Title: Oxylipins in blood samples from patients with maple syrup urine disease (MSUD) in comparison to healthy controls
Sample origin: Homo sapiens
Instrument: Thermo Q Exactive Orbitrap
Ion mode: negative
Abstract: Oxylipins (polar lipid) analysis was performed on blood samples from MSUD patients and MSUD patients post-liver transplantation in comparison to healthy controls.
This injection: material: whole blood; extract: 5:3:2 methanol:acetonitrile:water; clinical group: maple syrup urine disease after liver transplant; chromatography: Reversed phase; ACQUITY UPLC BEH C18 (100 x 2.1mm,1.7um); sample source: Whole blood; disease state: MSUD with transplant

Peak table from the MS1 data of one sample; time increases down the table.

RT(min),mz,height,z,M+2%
1.47,135.044,5.8e4,-,-
1.48,197.092,3.7e5,-,-
1.48,202.083,7.2e4,-,-
1.48,140.034,6.5e4,-,-
1.48,239.115,5.9e4,-,-
1.48,175.087,5.5e4,-,-
1.49,126.066,8.4e4,-,-
1.49,254.067,7.4e4,-,-
1.49,249.099,6.1e4,-,-
1.49,248.140,1.0e5,-,-
1.50,291.408,7.7e4,-,-
1.50,154.897,7.3e4,-,-
1.50,135.030,6.4e4,-,-
1.50,159.938,6.1e4,-,-
1.51,173.081,2.8e5,-,-
1.51,246.887,6.4e4,-,-
1.51,138.018,5.2e4,-,-
1.52,198.885,7.5e4,-,-
1.52,147.030,6.6e4,-,-
1.52,100.003,5.4e4,-,-
1.52,239.115,5.4e4,-,-
1.53,199.882,1.0e5,-,-
1.53,136.893,1.0e5,-,-
1.54,189.002,2.7e5,-,-
1.54,199.058,2.2e5,-,-
1.54,155.892,1.4e5,-,-
1.54,261.029,1.1e5,-,-
1.54,189.029,9.9e4,-,-
1.54,102.018,5.9e4,-,-
1.54,162.030,5.4e4,-,-
1.54,196.108,2.4e5,-,-
1.54,147.055,2.0e5,-,-
1.54,212.104,1.8e5,-,-
1.54,385.851,1.0e5,-,-
1.54,228.099,9.1e4,-,-
1.54,319.994,8.8e4,-,-
1.54,258.136,6.8e4,-,-
1.54,104.952,6.1e4,-,-
1.54,343.973,6.0e4,-,-
1.55,152.082,1.8e5,-,-
1.55,185.092,1.5e5,-,-
1.55,249.136,1.4e5,-,-
1.55,174.077,1.3e5,-,-
1.55,218.093,1.2e5,-,-
1.55,361.874,7.2e4,-,-
1.55,232.109,9.2e4,-,-
1.55,150.055,7.3e4,-,-
1.55,223.083,6.1e4,-,-
1.55,264.136,6.0e4,-,-
1.55,226.083,5.9e4,-,-
1.56,163.087,2.5e5,-,-
1.56,202.108,2.5e5,-,-
1.56,170.093,2.1e5,-,-
1.56,107.049,1.1e5,-,-
1.56,291.408,7.4e4,-,-
1.56,282.146,7.2e4,-,-
1.56,164.071,6.8e4,-,-
1.56,270.146,6.7e4,-,-
1.56,133.059,6.4e4,-,-
1.56,234.099,6.1e4,-,-
1.56,344.017,5.7e4,-,-
1.56,462.192,1.7e5,-,-
1.56,136.892,8.0e4,-,-
1.56,241.109,6.3e4,-,-
1.56,138.018,5.6e4,-,-
1.58,167.977,7.5e4,-,-
1.58,742.069,5.4e4,-,-
1.59,115.014,6.3e4,-,-
1.59,136.893,9.1e4,-,-
1.59,371.001,7.2e4,-,-
1.59,310.931,7.1e4,-,-
1.59,463.943,7.1e4,-,-
1.59,140.034,6.3e4,-,-
1.60,172.051,5.5e4,-,-
1.60,129.065,2.3e5,-,-
1.60,158.035,8.4e4,-,-
1.60,126.074,7.0e4,-,-
1.61,111.055,2.9e5,-,-
1.62,210.088,2.1e5,-,-
1.62,122.071,9.9e4,-,-
1.62,254.067,9.1e4,-,-
1.62,188.093,6.1e4,-,-
1.62,171.077,2.4e5,-,-
1.62,187.072,1.4e5,-,-
1.62,131.060,1.1e5,-,-
1.62,156.085,9.9e4,-,-
1.62,248.115,7.1e4,-,-
1.62,217.083,5.6e4,-,-
1.63,239.115,6.5e4,-,-
1.63,119.060,1.2e5,-,-
1.63,250.120,1.0e5,-,-
1.63,320.872,1.0e5,-,-
1.63,366.877,6.8e4,-,-
1.64,247.120,1.8e5,-,-
1.64,171.113,6.4e4,-,-
1.65,237.135,6.4e4,-,-
1.66,143.081,2.7e5,-,-
1.66,140.082,1.4e5,-,-
1.66,294.146,1.1e5,-,-
1.66,171.027,9.6e4,-,-
1.66,104.042,8.4e4,-,-
1.66,100.003,6.2e4,-,-
1.66,463.943,5.9e4,-,-
1.66,220.109,2.6e5,-,-
1.66,168.113,2.2e5,-,-
1.66,179.057,2.1e5,-,-
1.66,195.077,1.7e5,-,-
1.66,154.894,1.2e5,-,-
1.66,232.998,9.5e4,-,-
1.66,254.115,8.9e4,-,-
1.66,275.152,7.7e4,-,-
1.66,235.083,7.2e4,-,-
1.66,277.131,7.2e4,-,-
1.67,151.039,1.6e5,-,-
1.67,612.148,7.0e4,-,-
1.67,165.041,6.9e4,-,-
1.67,319.994,6.3e4,-,-
1.67,265.131,7.9e4,-,-
1.68,216.089,1.4e5,-,-
1.68,117.045,1.1e5,-,-
1.68,214.083,9.6e4,-,-
1.68,228.089,8.3e4,-,-
1.68,232.084,7.5e4,-,-
1.68,173.117,6.9e4,-,-
1.68,208.109,3.3e5,-,-
1.68,160.051,2.6e5,-,-
1.68,132.922,2.2e5,-,-
1.68,224.104,2.2e5,-,-
1.68,188.082,2.1e5,-,-
1.68,237.099,2.1e5,-,-
1.68,173.046,1.4e5,-,-
1.68,230.104,1.4e5,-,-
1.68,195.088,1.2e5,-,-
1.68,172.062,1.2e5,-,-
1.68,167.056,1.1e5,-,-
1.68,240.099,1.1e5,-,-
1.68,238.120,1.1e5,-,-
1.68,242.115,1.1e5,-,-
1.68,142.040,1.0e5,-,-
1.68,246.100,1.0e5,-,-
1.68,136.893,1.0e5,-,-
1.68,181.072,1.0e5,-,-
1.68,249.099,9.9e4,-,-
1.68,252.135,9.6e4,-,-
1.68,173.056,8.7e4,-,-
1.68,167.045,8.6e4,-,-
1.68,226.119,8.3e4,-,-
1.68,147.030,7.5e4,-,-
1.68,158.035,7.5e4,-,-
1.68,458.161,7.2e4,-,-
1.68,156.040,6.8e4,-,-
1.68,264.136,6.6e4,-,-
1.68,354.922,6.3e4,-,-
1.68,126.074,6.1e4,-,-
1.69,206.093,3.9e5,-,-
1.69,157.051,2.9e5,-,-
1.69,233.104,2.0e5,-,-
1.69,150.030,1.9e5,-,-
1.69,480.797,1.9e5,-,-
1.69,199.072,1.4e5,-,-
1.69,149.034,1.3e5,-,-
1.69,209.093,1.1e5,-,-
1.69,176.046,1.1e5,-,-
1.69,208.072,1.0e5,-,-
1.69,135.019,8.1e4,-,-
1.69,252.099,7.7e4,-,-
1.69,164.065,7.0e4,-,-
1.69,361.874,6.5e4,-,-
1.70,190.061,9.8e4,-,-
1.70,168.040,9.0e4,-,-
1.70,140.034,7.4e4,-,-
1.70,173.092,7.3e4,-,-
1.70,207.051,5.7e4,-,-
1.70,245.104,1.1e5,-,-
1.70,258.136,6.5e4,-,-
1.71,127.058,5.5e4,-,-
1.71,235.120,2.0e5,-,-
1.71,156.077,1.3e5,-,-
1.71,159.077,8.5e4,-,-
1.71,184.062,6.3e4,-,-
1.72,176.082,4.3e5,-,-
1.72,180.077,3.7e5,-,-
1.72,149.046,3.1e5,-,-
1.72,146.035,1.9e5,-,-
1.72,223.120,1.1e5,-,-
1.72,231.088,9.3e4,-,-
1.72,163.050,9.2e4,-,-
1.72,135.030,8.3e4,-,-
1.72,217.073,7.9e4,-,-
1.72,223.083,7.1e4,-,-
1.72,182.093,4.1e5,-,-
1.72,175.062,3.9e5,-,-
1.72,205.109,3.8e5,-,-
1.72,152.045,3.4e5,-,-
1.72,119.034,3.2e5,-,-
1.72,221.104,2.4e5,-,-
1.72,193.072,1.9e5,-,-
1.72,137.046,1.6e5,-,-
1.72,205.073,1.5e5,-,-
1.72,154.050,1.1e5,-,-
